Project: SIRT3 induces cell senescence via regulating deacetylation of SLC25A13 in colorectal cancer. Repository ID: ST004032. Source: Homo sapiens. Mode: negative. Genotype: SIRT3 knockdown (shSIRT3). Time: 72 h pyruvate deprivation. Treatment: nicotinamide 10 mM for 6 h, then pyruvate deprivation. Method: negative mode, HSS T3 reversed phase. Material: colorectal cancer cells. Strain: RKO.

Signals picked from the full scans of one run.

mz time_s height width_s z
195.905 589 1.7e5 48 -
226.107 590 1.2e6 6 1
145.085 590 8.1e5 6 -
401.076 590 3.4e5 10 1
299.918 590 2.1e5 106 -
124.050 592 4.3e5 229 -
421.186 592 2.2e5 4 -
200.092 593 1.6e5 10 -
556.231 594 1.6e6 5 1
602.310 595 1.7e6 13 1
359.127 595 6.5e5 5 -
201.112 597 1.9e6 6 1
338.011 597 2.5e5 5 -
260.915 598 1.8e5 171 -
260.092 599 1.4e6 5 1
543.247 599 6.5e5 7 1
131.035 599 2.1e5 34 -
120.018 599 2.0e5 121 -
228.159 601 1.5e6 5 1
416.246 602 6.4e5 5 -
357.220 603 1.0e6 8 1
159.101 603 4.3e5 7 -
216.069 604 2.9e5 6 -
243.898 605 4.9e5 34 -
193.049 606 6.6e5 5 -
480.297 606 2.0e5 30 -
370.168 607 8.7e5 5 1
423.122 607 1.9e5 4 -
283.136 608 4.4e5 5 -
171.101 609 4.1e5 45 -
393.111 609 3.8e5 5 -
138.018 610 2.0e6 6 -
137.023 610 1.8e6 7 1
150.000 610 1.1e6 7 -
241.049 610 7.5e5 6 1
93.033 610 3.6e5 10 -
459.165 610 3.4e5 7 -
245.894 610 1.7e5 55 -
138.065 611 3.3e5 103 -
213.112 612 3.8e5 8 -
